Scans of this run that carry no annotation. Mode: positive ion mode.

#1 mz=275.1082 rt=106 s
100.116, 253 | 113.960, 339 | 137.090, 379 | 143.103, 310 | 157.087, 356
170.123, 345 | 181.001, 345 | 182.119, 419 | 191.113, 276 | 195.043, 264
199.102, 494 | 214.176, 270 | 216.125, 1000 | 225.204, 241 | 229.065, 299
229.148, 373 | 237.075, 253 | 247.056, 276 | 258.141, 362 | 259.111, 322
260.077, 316 | 273.037, 287

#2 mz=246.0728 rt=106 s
107.054, 791 | 121.093, 1000 | 132.103, 493 | 168.102, 537 | 176.073, 433
189.111, 627 | 191.015, 582 | 203.118, 597 | 204.070, 776 | 207.081, 1000
211.112, 776 | 227.177, 851 | 229.161, 522 | 237.043, 671 | 244.093, 627

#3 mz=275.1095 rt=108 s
95.079, 150 | 105.029, 244 | 126.062, 200 | 140.112, 315 | 189.124, 103
198.114, 126 | 208.096, 115 | 215.120, 147 | 216.109, 188 | 216.132, 153
228.162, 356 | 230.141, 112 | 231.117, 65 | 235.092, 85 | 253.006, 121
257.079, 115 | 259.097, 324 | 273.142, 153 | 275.111, 1000

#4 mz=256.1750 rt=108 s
85.104, 144 | 103.078, 184 | 105.025, 147 | 105.134, 83 | 125.097, 227
133.088, 138 | 139.117, 106 | 156.053, 112 | 163.078, 351 | 164.073, 181
168.117, 161 | 170.075, 37 | 183.166, 161 | 185.067, 138 | 209.113, 178
236.053, 135 | 237.225, 121 | 239.143, 1000 | 252.009, 72 | 254.097, 149
254.129, 201

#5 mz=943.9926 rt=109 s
252.064, 76 | 281.851, 31 | 337.103, 80 | 370.955, 88 | 375.013, 83
383.071, 68 | 413.079, 49 | 458.146, 42 | 465.260, 71 | 468.169, 59
537.065, 59 | 567.414, 81 | 568.117, 50 | 611.153, 120 | 652.873, 31
711.105, 28 | 716.944, 57 | 733.907, 64 | 826.166, 59 | 879.403, 57
901.133, 69 | 943.992, 1000

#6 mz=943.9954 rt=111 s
280.998, 88 | 288.124, 115 | 391.191, 126 | 395.091, 178 | 396.828, 126
406.002, 175 | 408.197, 131 | 428.184, 107 | 463.011, 121 | 465.096, 173
481.225, 126 | 551.171, 90 | 554.038, 96 | 568.129, 121 | 609.194, 112
658.231, 93 | 732.283, 112 | 733.199, 90 | 741.043, 74 | 755.393, 107
941.216, 82 | 943.984, 1000

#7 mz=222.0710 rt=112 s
107.057, 214 | 137.046, 450 | 158.014, 584 | 167.077, 427 | 177.003, 652
179.108, 382 | 185.088, 416 | 186.055, 1000 | 203.132, 404 | 204.063, 360
205.122, 124 | 212.027, 629 | 217.021, 326 | 217.972, 708

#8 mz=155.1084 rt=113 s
91.060, 252 | 95.087, 200 | 97.062, 252 | 109.100, 1000 | 127.083, 236
137.059, 440 | 137.092, 280 | 140.926, 192 | 144.993, 228 | 155.110, 756

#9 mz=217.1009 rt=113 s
105.036, 210 | 121.096, 138 | 137.099, 114 | 144.063, 171 | 144.080, 478
145.085, 184 | 155.139, 91 | 160.973, 164 | 170.150, 112 | 171.154, 366
172.141, 138 | 177.092, 88 | 181.079, 140 | 183.091, 130 | 186.058, 78
197.062, 179 | 199.094, 286 | 199.119, 221 | 200.096, 205 | 200.123, 174
215.021, 299 | 217.100, 1000

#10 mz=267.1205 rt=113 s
109.102, 276 | 113.076, 190 | 116.081, 162 | 151.084, 276 | 176.054, 186
177.163, 305 | 182.061, 467 | 185.163, 300 | 191.175, 267 | 200.000, 195
209.073, 157 | 210.078, 195 | 213.114, 233 | 217.070, 214 | 222.204, 214
226.078, 338 | 233.232, 190 | 237.028, 224 | 246.052, 229 | 247.018, 338
248.258, 333 | 267.118, 1000

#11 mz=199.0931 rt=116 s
90.058, 41 | 97.023, 30 | 99.045, 49 | 105.034, 48 | 121.029, 55
145.023, 49 | 147.066, 36 | 153.085, 26 | 157.081, 37 | 163.151, 35
165.085, 36 | 181.058, 38 | 181.087, 61 | 181.126, 32 | 182.085, 55
183.100, 181 | 199.090, 1000

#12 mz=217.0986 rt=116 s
99.045, 299 | 105.034, 156 | 127.066, 152 | 144.076, 381 | 155.107, 192
172.102, 122 | 173.139, 177 | 174.114, 149 | 181.085, 125 | 182.984, 98
183.068, 162 | 183.101, 1000 | 183.168, 64 | 197.016, 287 | 199.063, 216
199.096, 207 | 201.075, 131 | 201.093, 88 | 201.116, 128 | 201.259, 85
215.010, 110 | 217.101, 942

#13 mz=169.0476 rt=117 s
84.961, 181 | 126.099, 136 | 141.051, 133 | 141.091, 119 | 150.012, 157
152.029, 225 | 154.005, 232 | 165.093, 167 | 169.047, 1000

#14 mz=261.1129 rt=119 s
99.099, 54 | 107.082, 29 | 125.103, 28 | 136.064, 78 | 144.094, 30
153.091, 126 | 158.111, 51 | 170.134, 52 | 173.091, 47 | 182.103, 33
183.105, 42 | 186.150, 58 | 197.087, 31 | 200.131, 46 | 208.125, 41
215.063, 34 | 223.139, 45 | 224.172, 43 | 225.116, 42 | 231.037, 36
254.067, 53 | 261.114, 1000

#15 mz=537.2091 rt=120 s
177.148, 22 | 223.091, 34 | 225.111, 33 | 252.089, 21 | 269.138, 21
336.988, 40 | 337.035, 49 | 337.104, 1000 | 338.041, 32 | 338.108, 159
339.115, 42 | 365.133, 127 | 366.081, 34 | 366.126, 32

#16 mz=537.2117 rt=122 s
183.122, 56 | 195.108, 48 | 213.088, 48 | 219.113, 47 | 223.091, 93
270.980, 47 | 279.087, 80 | 297.136, 65 | 303.082, 195 | 319.229, 61
337.102, 1000 | 338.111, 277 | 339.109, 76 | 339.179, 46 | 343.181, 54
365.140, 92 | 366.051, 57 | 399.205, 62 | 435.122, 89 | 436.136, 51
481.257, 60 | 497.217, 55

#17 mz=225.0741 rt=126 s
103.049, 58 | 123.082, 54 | 129.064, 96 | 147.086, 75 | 154.963, 46
164.115, 69 | 167.004, 58 | 179.026, 56 | 183.008, 38 | 185.136, 46
197.122, 71 | 200.991, 32 | 206.093, 28 | 207.037, 20 | 207.115, 53
208.101, 71 | 209.110, 52 | 209.153, 38 | 222.783, 28 | 225.072, 1000

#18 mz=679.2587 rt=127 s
127.089, 20 | 210.093, 22 | 229.063, 38 | 265.129, 24 | 265.154, 20
269.107, 21 | 277.080, 24 | 336.988, 26 | 337.013, 29 | 337.061, 77
337.106, 616 | 338.094, 99 | 339.129, 38 | 365.133, 1000 | 366.143, 190
367.104, 29 | 367.150, 31 | 547.204, 23

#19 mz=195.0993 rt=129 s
122.064, 65 | 155.024, 70 | 173.127, 57 | 178.085, 57 | 190.041, 74
195.097, 1000

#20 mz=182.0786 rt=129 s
125.047, 53 | 139.081, 99 | 140.034, 106 | 141.963, 180 | 146.108, 84
160.972, 60 | 165.057, 60 | 165.080, 161 | 165.093, 156 | 165.989, 20
182.075, 1000

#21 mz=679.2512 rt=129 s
137.059, 21 | 181.047, 24 | 243.070, 21 | 243.088, 21 | 337.035, 74
337.105, 527 | 338.105, 132 | 339.108, 38 | 348.198, 21 | 365.030, 35
365.134, 1000 | 366.142, 177 | 367.142, 67

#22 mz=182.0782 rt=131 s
99.047, 453 | 112.030, 86 | 120.127, 117 | 135.991, 94 | 137.092, 352
140.051, 453 | 155.115, 344 | 159.974, 836 | 163.040, 312 | 163.076, 266
165.092, 711 | 165.113, 305 | 182.078, 1000

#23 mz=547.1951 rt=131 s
149.061, 20 | 185.086, 31 | 202.129, 22 | 233.076, 106 | 234.079, 36
251.082, 20 | 283.153, 23 | 336.145, 20 | 337.102, 1000 | 338.074, 55
338.110, 186 | 339.078, 25 | 340.141, 21 | 367.134, 22 | 383.092, 29
392.199, 25 | 448.167, 21 | 545.167, 21 | 545.243, 24

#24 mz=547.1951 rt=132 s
132.046, 26 | 172.091, 20 | 227.063, 23 | 233.026, 29 | 233.077, 111
237.129, 22 | 249.113, 48 | 275.111, 23 | 286.107, 28 | 288.255, 25
337.106, 1000 | 338.010, 24 | 338.105, 241 | 339.115, 56 | 349.127, 24
365.132, 38 | 385.146, 21 | 527.187, 28

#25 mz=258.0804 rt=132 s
91.057, 107 | 100.041, 88 | 101.050, 137 | 104.056, 116 | 105.069, 327
112.072, 110 | 125.960, 103 | 126.024, 1000 | 128.018, 121 | 140.037, 96
140.065, 123 | 145.001, 116 | 181.085, 89 | 201.113, 184 | 205.085, 105
215.023, 119 | 217.982, 91 | 223.102, 110 | 241.096, 142 | 253.054, 117
256.164, 109 | 258.080, 366

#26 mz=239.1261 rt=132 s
105.037, 248 | 110.050, 248 | 111.046, 567 | 114.051, 227 | 114.068, 437
145.015, 315 | 147.045, 214 | 147.064, 189 | 149.084, 349 | 151.063, 273
163.073, 811 | 164.078, 227 | 170.993, 223 | 181.050, 391 | 185.075, 189
195.100, 164 | 196.038, 164 | 220.102, 214 | 221.079, 256 | 222.094, 235
223.092, 281 | 239.123, 1000

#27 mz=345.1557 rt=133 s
105.031, 118 | 105.067, 27 | 110.070, 84 | 153.059, 92 | 156.050, 40
156.077, 274 | 163.074, 643 | 164.077, 116 | 167.093, 32 | 181.044, 73
185.039, 39 | 185.081, 918 | 195.078, 43 | 199.044, 26 | 210.099, 29
213.100, 50 | 214.127, 34 | 232.140, 32 | 233.080, 28 | 267.133, 34
327.131, 44 | 345.155, 1000

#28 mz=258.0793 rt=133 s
89.062, 419 | 95.089, 399 | 97.053, 268 | 101.066, 368 | 112.079, 268
126.007, 343 | 126.025, 757 | 133.043, 379 | 169.043, 313 | 177.091, 359
179.107, 278 | 182.115, 333 | 183.103, 308 | 201.096, 455 | 201.114, 1000
231.254, 384 | 240.196, 268 | 241.175, 288 | 248.048, 368 | 256.162, 520
256.258, 353 | 258.083, 979

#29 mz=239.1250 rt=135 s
90.045, 218 | 105.035, 159 | 107.051, 564 | 137.023, 126 | 137.099, 218
141.081, 198 | 154.121, 148 | 163.076, 1000 | 176.108, 87 | 177.123, 56
181.092, 193 | 192.074, 277 | 197.117, 140 | 220.097, 335 | 220.129, 31
221.145, 140 | 223.094, 42 | 223.145, 64 | 225.035, 224 | 234.066, 168

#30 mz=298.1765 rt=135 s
99.048, 186 | 113.112, 172 | 115.077, 193 | 122.103, 223 | 124.125, 216
152.144, 314 | 191.112, 172 | 193.078, 260 | 207.033, 182 | 229.090, 287
233.024, 182 | 235.067, 206 | 238.225, 247 | 262.228, 206 | 268.176, 203
280.162, 247 | 282.062, 186 | 291.084, 216 | 296.111, 186 | 296.160, 247
296.188, 213 | 298.172, 1000

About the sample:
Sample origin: Homo sapiens
Mass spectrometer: maXis
Method: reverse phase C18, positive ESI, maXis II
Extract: 80% methanol
Clinical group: deceased
Material: skin swab
Treatment: decomposition of donor body outdoors
Title: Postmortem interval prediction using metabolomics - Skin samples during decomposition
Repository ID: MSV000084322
